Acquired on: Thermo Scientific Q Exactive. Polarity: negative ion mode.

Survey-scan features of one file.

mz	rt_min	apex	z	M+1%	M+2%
285.207	2.77	4.7e4	-	-	-
77.934	2.77	4.7e4	-	-	-
222.921	2.78	4.5e5	-	-	-
115.920	2.78	3.6e5	-	-	-
407.256	2.78	2.2e5	-	-	-
375.025	2.78	2.0e5	-	-	-
418.602	2.78	1.1e5	-	-	-
315.064	2.78	1.0e5	-	-	-
123.902	2.78	9.4e4	-	-	-
377.281	2.78	9.3e4	-	-	-
365.024	2.78	5.1e4	-	-	-
256.368	2.78	4.1e4	-	-	-
163.076	2.79	1.8e5	-	-	-
138.056	2.79	1.0e5	-	-	-
100.933	2.79	7.9e4	-	-	-
297.243	2.80	2.3e5	-	-	-
470.242	2.80	2.2e5	-	-	-
371.281	2.80	1.9e5	-	-	-
316.057	2.80	1.4e5	-	-	-
206.009	2.80	1.3e5	-	-	-
203.082	2.80	1.1e5	-	-	-
501.416	2.80	7.9e4	-	-	-
433.011	2.80	7.8e4	-	-	-
269.088	2.80	7.7e4	-	-	-
132.082	2.80	7.6e4	-	-	-
137.035	2.80	4.5e4	-	-	-
159.066	2.80	4.5e4	-	-	-
199.134	2.81	2.6e5	-	-	-
743.473	2.81	2.5e5	1	44	-
511.220	2.81	2.1e5	-	-	-
149.060	2.81	1.7e5	-	-	-
457.187	2.81	1.7e5	-	-	-
495.120	2.81	1.6e5	-	-	-
215.015	2.81	1.5e5	-	-	-
771.505	2.81	1.4e5	1	57	-
461.348	2.81	1.3e5	1	47	-
459.333	2.81	1.3e5	-	-	-
385.045	2.81	1.2e5	-	-	-
241.217	2.81	1.1e5	-	-	-
469.220	2.81	8.8e4	-	-	-
498.274	2.81	8.5e4	-	-	-
435.045	2.81	7.2e4	-	-	-
300.043	2.81	6.8e4	-	-	-
114.019	2.81	6.2e4	-	-	-
361.478	2.81	4.4e4	-	-	-
208.934	2.82	3.2e5	-	-	-
476.192	2.82	1.8e5	-	-	-
403.270	2.82	1.5e5	-	-	-
493.123	2.82	1.3e5	-	-	-
459.202	2.82	9.1e4	-	-	-
393.302	2.82	8.7e4	-	-	-
473.546	2.82	8.6e4	-	-	-
352.213	2.82	8.4e4	-	-	-
751.460	2.82	6.6e4	-	-	-
613.542	2.82	6.2e4	-	-	-
213.149	2.82	6.0e4	-	-	-
347.244	2.82	5.9e4	-	-	-
173.118	2.82	5.9e4	-	-	-
417.052	2.83	3.7e5	-	-	-
165.055	2.83	3.0e5	-	-	-
333.228	2.83	2.7e5	-	-	-
114.936	2.83	2.5e5	-	-	-
255.104	2.83	2.0e5	-	-	-
222.923	2.83	1.5e5	-	-	-
132.045	2.83	1.5e5	-	-	-
96.977	2.83	1.3e5	-	-	-
299.259	2.83	8.1e4	-	-	-
224.165	2.83	7.9e4	-	-	-
163.015	2.83	7.6e4	-	-	-
156.005	2.83	6.5e4	-	-	-
472.889	2.83	6.5e4	-	-	-
250.981	2.83	6.4e4	-	-	-
317.054	2.83	6.0e4	-	-	-
269.212	2.83	5.9e4	-	-	-
235.181	2.83	5.8e4	-	-	-
155.071	2.83	5.8e4	-	-	-
99.926	2.83	5.6e4	-	-	-
118.030	2.83	2.3e5	-	-	-
213.051	2.83	1.3e5	-	-	-
445.187	2.83	8.1e4	-	-	-
133.066	2.83	7.0e4	-	-	-
191.107	2.83	6.9e4	-	-	-
301.005	2.83	6.9e4	-	-	-
213.015	2.83	6.2e4	-	-	-
436.291	2.83	6.1e4	-	-	-
197.093	2.83	5.2e4	-	-	-
185.118	2.83	5.1e4	-	-	-
388.020	2.83	4.8e4	-	-	-
76.970	2.84	3.8e5	-	-	-
196.025	2.84	7.8e4	-	-	-
489.170	2.84	7.4e4	-	-	-
409.272	2.84	6.6e4	-	-	-
224.056	2.84	6.4e4	-	-	-
103.040	2.84	5.8e4	-	-	-
186.077	2.84	5.4e4	-	-	-
487.173	2.84	5.3e4	-	-	-
141.092	2.84	4.5e4	-	-	-
161.108	2.84	4.4e4	-	-	-
255.171	2.85	1.1e5	-	-	-
166.014	2.85	8.9e4	-	-	-
209.067	2.85	5.9e4	-	-	-
144.066	2.85	5.4e4	-	-	-
318.167	2.85	5.4e4	-	-	-
146.061	2.86	1.4e5	-	-	-
448.174	2.86	1.4e5	-	-	-
385.178	2.86	1.1e5	-	-	-
421.155	2.86	1.0e5	-	-	-
122.025	2.86	5.5e4	-	-	-
192.030	2.86	4.2e4	-	-	-
218.046	2.87	3.9e5	-	-	-
445.199	2.87	3.5e5	1	25	-
167.037	2.87	3.1e5	-	-	-
151.040	2.87	1.5e5	-	-	-
136.015	2.87	1.0e5	-	-	-
373.295	2.87	8.5e4	-	-	-
107.050	2.87	8.0e4	-	-	-
355.168	2.87	6.4e4	-	-	-
467.102	2.87	5.9e4	-	-	-
454.051	2.87	5.2e4	-	-	-
118.918	2.87	5.0e4	-	-	-
157.050	2.87	4.5e4	-	-	-
112.999	2.87	4.3e4	-	-	-
211.046	2.87	4.2e4	-	-	-
465.104	2.88	6.0e4	-	-	-
119.025	2.89	5.7e4	-	-	-
226.061	2.90	4.0e5	1	11	4
183.066	2.90	4.5e4	-	-	-
136.026	2.91	1.2e5	-	-	-
150.009	2.91	7.0e4	-	-	-
108.022	2.91	6.3e4	-	-	-
121.072	2.91	5.5e4	-	-	-
154.014	2.92	3.3e5	-	-	-
129.092	2.92	2.8e5	-	-	-
405.286	2.92	5.0e4	-	-	-
134.025	2.92	4.5e4	-	-	-
491.358	2.93	2.0e5	1	28	-
110.025	2.93	4.7e4	-	-	-
389.049	2.94	7.5e4	-	-	-
241.039	2.95	3.7e5	1	4	9
195.033	2.95	6.5e4	-	-	-
121.072	2.96	6.8e4	-	-	-
301.060	2.96	5.3e4	-	-	-
242.038	2.96	5.3e4	-	-	-
466.302	2.96	5.1e4	-	-	-
189.067	2.96	4.7e4	-	-	-
122.033	2.97	3.5e5	1	6	-
217.062	2.97	1.8e5	1	12	-
90.010	2.97	4.0e4	-	-	-
120.987	2.98	6.5e4	-	-	-
128.072	2.98	6.1e4	-	-	-
389.044	2.98	5.8e4	-	-	-
155.082	2.99	6.1e4	-	-	-
100.004	2.99	5.4e4	-	-	-
121.004	2.99	4.4e4	-	-	-
159.058	2.99	4.2e4	-	-	-
139.007	3.01	1.1e5	-	-	-
96.977	3.01	9.5e4	-	-	-
139.015	3.01	6.7e4	-	-	-
512.268	3.01	4.3e4	1	30	-
514.284	3.02	2.2e5	1	27	-
219.106	3.02	9.8e4	-	-	-
106.041	3.02	6.6e4	-	-	-
171.102	3.03	1.1e5	-	-	-
345.087	3.03	1.0e5	-	-	-
251.013	3.03	9.5e4	-	-	-
209.045	3.04	9.9e4	1	15	-
311.150	3.04	8.4e4	-	-	-
885.549	3.05	7.2e4	1	47	16
158.125	3.06	1.9e5	-	-	-
192.066	3.08	4.9e4	-	-	-
157.998	3.09	3.8e5	1	11	-
183.041	3.09	9.2e4	-	-	-
206.082	3.09	8.6e4	-	-	-
248.080	3.09	5.2e4	-	-	-
158.124	3.10	4.2e5	1	10	-
766.539	3.10	1.3e5	1	41	-
166.051	3.10	1.0e5	-	-	-
108.045	3.10	6.3e4	-	-	-
738.508	3.10	5.2e4	1	55	-
136.891	3.10	5.2e4	-	-	-
762.508	3.10	4.8e4	1	60	-
134.894	3.11	2.0e5	-	-	-
242.176	3.11	1.1e5	-	-	-
116.050	3.11	6.0e4	-	-	-
157.997	3.12	3.4e5	-	-	-
84.020	3.12	9.8e4	-	-	-
71.013	3.12	6.8e4	-	-	-
181.077	3.12	4.2e4	-	-	-
81.046	3.13	7.9e4	-	-	-
120.057	3.13	5.4e4	-	-	-
840.576	3.13	5.0e4	1	57	-
870.585	3.13	4.5e4	1	53	-
172.040	3.14	2.6e5	1	10	-
137.024	3.14	1.8e5	-	-	-
85.029	3.14	1.8e5	-	-	-
241.073	3.14	1.6e5	1	11	-
149.024	3.14	1.4e5	-	-	-
313.094	3.14	1.2e5	1	14	-
92.025	3.14	1.1e5	-	-	-
143.071	3.14	9.7e4	-	-	-
